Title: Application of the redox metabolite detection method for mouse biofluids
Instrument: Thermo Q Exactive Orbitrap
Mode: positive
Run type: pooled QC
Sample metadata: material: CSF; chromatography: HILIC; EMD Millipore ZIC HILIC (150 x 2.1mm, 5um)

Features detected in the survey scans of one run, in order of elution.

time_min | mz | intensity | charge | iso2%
16.20 | 299.956 | 1.9e4 | - | -
16.20 | 146.925 | 1.4e4 | - | -
16.23 | 144.043 | 1.9e4 | - | -
16.23 | 557.245 | 1.7e4 | - | -
16.23 | 305.251 | 1.7e4 | - | -
16.23 | 342.169 | 1.5e4 | - | -
16.23 | 460.822 | 1.5e4 | - | -
16.25 | 195.138 | 2.3e4 | - | -
16.25 | 175.131 | 2.1e4 | - | -
16.25 | 227.163 | 1.6e4 | - | -
16.25 | 96.044 | 1.5e4 | - | -
16.28 | 183.174 | 1.7e4 | - | -
16.28 | 164.107 | 1.6e4 | - | -
16.28 | 184.920 | 1.6e4 | - | -
16.28 | 576.409 | 1.6e4 | - | -
16.28 | 322.294 | 1.6e4 | - | -
16.28 | 143.070 | 1.5e4 | - | -
16.28 | 353.120 | 1.5e4 | - | -
16.28 | 121.065 | 1.5e4 | - | -
16.28 | 129.957 | 1.4e4 | - | -
16.30 | 125.037 | 2.4e4 | - | -
16.30 | 118.065 | 1.4e4 | - | -
16.33 | 360.863 | 2.1e4 | - | -
16.33 | 212.164 | 1.8e4 | - | -
16.33 | 532.383 | 1.6e4 | - | -
16.33 | 118.122 | 1.5e4 | - | -
16.33 | 396.915 | 1.5e4 | - | -
16.36 | 340.267 | 1.8e4 | - | -
16.36 | 198.112 | 1.7e4 | - | -
16.38 | 194.154 | 1.6e4 | - | -
16.38 | 202.917 | 1.4e4 | - | -
16.38 | 352.937 | 1.3e4 | - | -
16.41 | 170.117 | 2.4e4 | - | -
16.41 | 550.216 | 2.0e4 | - | -
16.41 | 182.009 | 1.8e4 | - | -
16.41 | 201.148 | 1.7e4 | - | -
16.41 | 256.933 | 1.7e4 | - | -
16.41 | 143.154 | 1.6e4 | - | -
16.41 | 183.149 | 1.6e4 | - | -
16.41 | 129.127 | 1.6e4 | - | -
16.41 | 157.028 | 1.5e4 | - | -
16.41 | 284.294 | 1.5e4 | - | -
16.41 | 197.117 | 1.5e4 | - | -
16.43 | 453.902 | 2.5e4 | - | -
16.43 | 173.081 | 1.3e4 | - | -
16.46 | 125.038 | 2.4e4 | - | -
16.46 | 200.201 | 2.2e4 | - | -
16.46 | 199.133 | 2.0e4 | - | -
16.46 | 255.231 | 1.7e4 | - | -
16.46 | 371.100 | 1.6e4 | - | -
16.46 | 137.071 | 1.4e4 | - | -
16.46 | 101.096 | 1.3e4 | - | -
16.48 | 207.174 | 1.5e4 | - | -
16.51 | 144.102 | 2.0e4 | - | -
16.51 | 190.050 | 2.0e4 | - | -
16.51 | 302.868 | 1.3e4 | - | -
16.53 | 181.159 | 1.8e4 | - | -
16.53 | 166.064 | 1.8e4 | - | -
16.53 | 141.066 | 1.5e4 | - | -
16.53 | 211.096 | 1.1e4 | - | -
16.56 | 166.107 | 1.9e4 | - | -
16.56 | 109.065 | 1.6e4 | - | -
16.56 | 698.252 | 1.5e4 | - | -
16.56 | 173.165 | 1.5e4 | - | -
16.56 | 180.939 | 1.5e4 | - | -
16.56 | 181.086 | 1.4e4 | - | -
16.56 | 180.102 | 1.3e4 | - | -
16.56 | 205.143 | 1.1e4 | - | -
16.56 | 244.190 | 1.1e4 | - | -
16.58 | 240.142 | 2.2e4 | - | -
16.58 | 210.170 | 2.0e4 | - | -
16.58 | 557.245 | 2.0e4 | - | -
16.58 | 314.146 | 1.9e4 | - | -
16.58 | 342.169 | 1.6e4 | - | -
16.58 | 140.118 | 1.4e4 | - | -
16.58 | 146.081 | 1.4e4 | - | -
16.61 | 118.050 | 1.9e4 | - | -
16.61 | 129.957 | 1.6e4 | - | -
16.61 | 340.881 | 1.6e4 | - | -
16.63 | 112.076 | 1.3e4 | - | -
16.66 | 613.181 | 1.8e4 | - | -
16.66 | 322.295 | 1.8e4 | - | -
16.66 | 155.982 | 1.8e4 | - | -
16.66 | 166.046 | 1.7e4 | - | -
16.66 | 262.165 | 1.6e4 | - | -
16.66 | 152.107 | 1.3e4 | - | -
16.66 | 111.080 | 1.3e4 | - | -
16.66 | 149.081 | 9.5e3 | - | -
16.68 | 326.146 | 2.3e4 | - | -
16.68 | 304.899 | 2.1e4 | - | -
16.68 | 305.251 | 1.5e4 | - | -
16.68 | 174.112 | 1.5e4 | - | -
16.68 | 116.053 | 1.5e4 | - | -
16.68 | 309.226 | 1.3e4 | - | -
16.68 | 446.119 | 1.3e4 | - | -
16.68 | 83.060 | 1.1e4 | - | -
16.71 | 111.055 | 2.2e4 | - | -
16.71 | 140.107 | 2.2e4 | - | -
16.71 | 489.397 | 1.8e4 | - | -
16.71 | 832.238 | 1.8e4 | - | -
16.71 | 185.092 | 1.6e4 | - | -
16.71 | 297.947 | 1.6e4 | - | -
16.71 | 133.086 | 1.6e4 | - | -
16.71 | 142.948 | 1.5e4 | - | -
16.71 | 125.107 | 1.5e4 | - | -
16.71 | 165.127 | 1.4e4 | - | -
16.73 | 412.849 | 2.4e4 | - | -
16.73 | 131.162 | 1.9e4 | - | -
16.73 | 377.933 | 1.8e4 | - | -
16.73 | 156.149 | 1.3e4 | - | -
16.76 | 390.877 | 2.1e4 | - | -
16.76 | 260.149 | 1.3e4 | - | -
16.78 | 624.235 | 1.8e4 | - | -
16.78 | 148.025 | 1.3e4 | - | -
16.78 | 236.172 | 1.3e4 | - | -
16.78 | 179.091 | 1.1e4 | - | -
16.81 | 126.091 | 2.8e4 | - | -
16.81 | 335.944 | 2.5e4 | - | -
16.81 | 213.148 | 2.0e4 | - | -
16.81 | 178.903 | 1.6e4 | - | -
16.81 | 194.154 | 1.5e4 | - | -
16.81 | 130.065 | 1.5e4 | - | -
16.81 | 415.917 | 1.3e4 | - | -
16.81 | 183.174 | 1.1e4 | - | -
16.83 | 175.131 | 2.4e4 | - | -
16.83 | 359.921 | 2.1e4 | - | -
16.83 | 278.268 | 1.9e4 | - | -
16.83 | 145.019 | 1.8e4 | - | -
16.83 | 136.112 | 1.3e4 | - | -
16.83 | 161.132 | 1.3e4 | - | -
16.88 | 225.196 | 2.0e4 | - | -
16.88 | 133.065 | 1.9e4 | - | -
16.88 | 453.874 | 1.9e4 | - | -
16.88 | 220.198 | 1.6e4 | - | -
16.88 | 188.941 | 1.5e4 | - | -
16.88 | 244.190 | 1.2e4 | - | -
16.91 | 275.978 | 2.3e4 | - | -
16.91 | 235.154 | 2.1e4 | - | -
16.91 | 137.132 | 1.8e4 | - | -
16.91 | 305.251 | 1.7e4 | - | -
16.91 | 159.157 | 1.7e4 | - | -
16.91 | 372.857 | 1.7e4 | - | -
16.91 | 96.044 | 1.4e4 | - | -
16.93 | 187.096 | 2.0e4 | - | -
16.93 | 275.163 | 1.5e4 | - | -
16.93 | 195.174 | 1.2e4 | - | -
16.93 | 237.981 | 1.2e4 | - | -
16.96 | 352.937 | 2.0e4 | - | -
16.96 | 129.127 | 1.8e4 | - | -
16.98 | 125.038 | 2.9e4 | - | -
16.98 | 297.082 | 2.3e4 | - | -
16.98 | 183.174 | 1.9e4 | - | -
16.98 | 234.134 | 1.9e4 | - | -
16.98 | 158.081 | 1.7e4 | - | -
16.98 | 149.096 | 1.6e4 | - | -
16.98 | 101.096 | 1.4e4 | - | -
16.98 | 353.918 | 1.2e4 | - | -
17.01 | 199.000 | 1.9e4 | - | -
17.01 | 220.133 | 1.9e4 | - | -
17.01 | 150.091 | 1.9e4 | - | -
17.01 | 131.107 | 1.5e4 | - | -
17.01 | 833.239 | 1.5e4 | - | -
17.03 | 83.060 | 1.6e4 | - | -
17.03 | 299.956 | 1.5e4 | - | -
17.03 | 292.908 | 1.4e4 | - | -
17.03 | 112.076 | 1.3e4 | - | -
17.06 | 179.128 | 2.8e4 | - | -
17.06 | 247.226 | 2.1e4 | - | -
17.06 | 252.159 | 2.0e4 | - | -
17.06 | 155.047 | 1.8e4 | - | -
17.06 | 180.044 | 1.6e4 | - | -
17.06 | 154.948 | 1.6e4 | - | -
17.06 | 166.086 | 1.1e4 | - | -
17.08 | 403.305 | 2.2e4 | - | -
17.08 | 182.009 | 1.8e4 | - | -
17.08 | 390.867 | 1.8e4 | - | -
17.08 | 155.070 | 1.7e4 | - | -
17.08 | 163.039 | 1.5e4 | - | -
17.08 | 223.169 | 1.5e4 | - | -
17.08 | 261.120 | 1.4e4 | - | -
17.08 | 254.994 | 1.1e4 | - | -
17.11 | 227.127 | 1.6e4 | - | -
17.11 | 236.172 | 1.6e4 | - | -
17.11 | 322.294 | 1.3e4 | - | -
17.11 | 84.044 | 1.3e4 | - | -
17.11 | 149.071 | 1.3e4 | - | -
17.11 | 306.263 | 1.2e4 | - | -
17.13 | 203.993 | 1.7e4 | - | -
17.13 | 293.174 | 1.6e4 | - | -
17.16 | 413.883 | 2.9e4 | - | -
17.16 | 327.077 | 1.7e4 | - | -
17.16 | 371.101 | 1.5e4 | - | -
17.16 | 222.946 | 1.4e4 | - | -
17.18 | 125.038 | 2.5e4 | - | -
17.18 | 269.004 | 2.2e4 | - | -
17.18 | 305.251 | 1.9e4 | - | -
17.18 | 109.065 | 1.9e4 | - | -
17.18 | 284.221 | 1.7e4 | - | -
17.18 | 416.871 | 1.5e4 | - | -
17.21 | 539.163 | 2.5e4 | - | -
